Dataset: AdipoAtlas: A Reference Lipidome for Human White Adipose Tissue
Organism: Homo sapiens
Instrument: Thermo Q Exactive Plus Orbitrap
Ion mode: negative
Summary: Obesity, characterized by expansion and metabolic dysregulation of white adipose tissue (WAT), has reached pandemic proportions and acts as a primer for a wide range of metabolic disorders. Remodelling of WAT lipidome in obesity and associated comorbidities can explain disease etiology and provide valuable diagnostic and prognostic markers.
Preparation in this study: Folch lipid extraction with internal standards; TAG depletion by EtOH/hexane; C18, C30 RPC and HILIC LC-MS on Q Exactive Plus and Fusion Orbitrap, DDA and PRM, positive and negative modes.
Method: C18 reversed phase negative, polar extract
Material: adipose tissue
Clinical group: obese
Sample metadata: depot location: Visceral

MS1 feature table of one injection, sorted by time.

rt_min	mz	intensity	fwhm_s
1.30	228.009	8.7e4	7
1.30	209.085	4.6e4	8
1.31	224.058	7.9e4	9
1.31	225.050	3.5e4	10
1.32	132.868	8.8e5	16
1.32	320.953	7.6e4	9
1.32	498.289	7.4e4	10
1.32	342.174	6.5e4	8
1.32	182.021	5.1e4	15
1.33	146.938	9.0e5	117
1.33	173.118	4.6e5	12
1.33	185.118	1.7e5	13
1.33	150.002	1.4e5	10
1.33	184.916	6.2e4	52
1.33	156.066	5.6e4	10
1.34	102.949	3.2e5	113
1.34	141.092	9.6e4	13
1.34	263.877	6.4e4	11
1.34	280.072	4.1e4	14
1.36	223.054	6.7e5	10
1.36	310.163	7.1e4	11
1.36	353.160	5.5e4	9
1.36	322.951	4.6e4	10
1.37	165.979	2.0e5	11
1.37	269.000	8.5e4	10
1.37	144.943	6.0e4	64
1.37	265.875	3.5e4	10
1.38	267.002	1.9e5	9
1.38	162.025	1.5e5	6
1.38	310.992	1.5e5	10
1.38	146.923	1.0e5	194
1.38	145.931	4.2e4	40
1.38	148.919	4.2e4	157
1.39	300.963	6.5e5	10
1.39	169.087	3.0e5	22
1.39	152.035	2.4e5	11
1.39	336.859	4.9e4	21
1.39	305.118	3.7e4	17
1.40	472.833	4.6e4	34
1.41	171.102	4.6e5	23
1.41	304.958	8.6e4	10
1.41	159.887	4.9e4	36
1.41	160.106	4.4e4	23
1.41	443.831	4.1e4	54
1.42	199.134	2.0e5	10
1.43	125.097	6.9e4	20
1.43	122.894	4.9e4	43
1.43	199.899	7.9e4	44
1.43	191.932	4.1e4	23
1.43	223.902	4.0e4	48
1.44	187.134	1.4e5	22
1.44	307.856	6.3e4	48
1.44	199.851	3.6e4	51
1.45	237.070	6.7e5	10
1.45	329.233	7.5e4	11
1.45	217.144	7.0e4	13
1.45	336.966	6.2e4	10
1.45	246.886	4.0e4	37
1.46	231.931	1.9e5	213
1.46	334.969	8.2e4	9
1.46	464.301	5.8e4	11
1.46	113.926	4.9e4	88
1.47	215.868	7.1e5	49
1.47	225.897	5.0e5	47
1.47	217.865	4.6e5	49
1.47	207.931	4.6e5	101
1.47	125.873	3.7e5	46
1.47	197.902	2.1e5	47
1.47	187.873	1.1e5	46
1.47	239.949	1.1e5	164
1.47	103.920	7.0e4	59
1.47	172.106	5.2e4	19
1.47	300.030	5.0e4	16
1.47	205.936	4.0e4	52
1.48	134.894	1.3e5	54
1.48	123.902	1.2e5	48
1.48	118.927	6.8e4	73
1.48	239.903	5.6e4	43
1.48	115.076	5.0e4	10
1.48	249.153	4.8e4	10
1.48	187.929	4.6e4	48
1.49	173.926	5.2e5	81
1.49	288.936	5.0e4	19
1.49	338.859	4.8e4	54
1.52	117.928	2.4e5	82
1.52	280.192	7.8e4	16
1.53	227.894	1.7e5	48
1.53	166.051	8.2e4	13
1.53	136.891	4.3e4	50
1.54	127.870	2.2e5	46
1.54	222.085	1.8e5	13
1.54	211.087	5.0e4	13
1.54	213.873	5.0e4	43
1.55	233.930	5.4e4	61
1.55	268.868	4.2e4	48
1.55	174.926	6.6e4	53
1.57	116.921	1.5e5	113
1.57	289.069	1.3e5	13
1.57	163.897	1.2e5	55
1.57	219.845	5.0e4	54
1.57	267.073	4.7e4	14
1.57	165.894	4.1e4	55
1.57	350.010	4.1e4	13
1.58	179.936	3.9e4	56
1.59	157.863	4.8e4	44
1.60	144.923	2.3e5	53
1.60	167.836	9.3e4	153
1.60	119.907	6.8e4	56
1.60	176.962	5.9e4	194
1.60	152.978	5.6e4	92
1.60	395.005	3.9e4	12
1.60	359.871	3.8e4	51
1.60	291.883	3.5e4	45
1.61	297.106	3.9e5	12
1.61	205.839	3.0e5	45
1.61	211.134	7.8e4	15
1.61	290.197	5.3e4	15
1.61	117.919	4.3e4	81
1.61	272.187	4.1e4	14
1.61	243.160	3.6e4	23
1.62	320.886	1.8e5	126
1.62	189.870	6.8e4	46
1.62	298.202	3.5e4	18
1.62	114.934	1.1e5	67
1.63	235.926	6.6e5	118
1.64	150.983	2.5e5	172
1.64	336.859	4.5e4	19
1.65	163.941	5.8e4	57
1.65	180.982	4.8e4	93
1.65	129.867	4.3e4	41
1.66	199.076	5.1e4	13
1.67	187.942	8.5e4	180
1.67	196.885	4.8e4	91
1.68	339.074	5.5e4	11
1.71	229.874	7.4e4	47
1.71	197.808	4.4e4	35
1.72	221.842	3.6e4	49
1.73	236.078	1.0e5	12
1.73	229.144	8.6e4	12
1.73	134.988	8.0e4	106
1.73	288.936	5.8e4	10
1.74	132.868	8.4e5	16
1.74	193.087	6.6e4	13
1.75	213.149	4.2e4	63
1.75	295.091	3.8e4	12
1.76	173.118	3.8e5	12
1.76	253.144	9.9e4	16
1.77	164.071	3.8e4	13
1.78	219.862	8.5e4	48
1.80	135.031	1.3e5	15
1.84	209.834	9.8e4	44
1.84	163.847	5.7e4	46
1.85	207.836	2.9e5	44
1.85	295.155	5.1e4	13
1.85	148.939	4.6e4	190
1.86	161.850	6.0e4	45
1.87	261.106	6.6e4	11
1.87	177.092	3.9e4	14
1.90	288.936	5.9e4	23
1.92	293.087	9.6e4	12
1.95	132.868	8.9e5	4
1.95	201.149	4.6e4	31
1.95	214.051	4.5e4	15
1.99	448.307	1.3e5	23
2.03	293.166	3.9e4	4
2.04	610.292	6.1e4	17
2.07	143.107	4.6e4	24
2.08	419.043	4.6e4	14
2.09	169.833	7.4e4	153
2.10	293.167	8.0e4	5
2.11	377.137	5.2e4	13
2.12	236.105	6.6e5	6
2.12	207.139	4.8e4	13
2.13	412.075	3.6e4	12
2.13	428.069	2.6e5	15
2.13	423.133	1.5e5	13
2.15	211.134	7.0e4	18
2.15	295.179	3.7e4	12
2.16	418.040	2.3e5	15
2.16	387.286	1.1e5	11
2.16	237.109	1.0e5	13
2.16	293.183	4.6e4	7
2.16	383.071	3.5e4	13
2.17	429.150	2.8e5	13
2.17	381.150	1.7e5	13
2.17	351.134	1.4e5	13
2.17	461.088	8.3e4	13
2.17	430.066	7.8e4	15
2.17	337.183	4.9e4	13
2.17	433.093	4.3e4	13
2.18	329.152	1.3e5	13
2.18	393.100	1.3e5	14
2.18	376.098	9.9e4	11
2.18	611.317	9.6e4	8
2.18	497.138	8.9e4	14
2.18	587.359	7.7e4	6
2.18	429.072	5.8e4	12
2.18	209.154	5.1e4	16
2.19	236.105	7.8e5	7
2.19	221.154	5.0e5	13
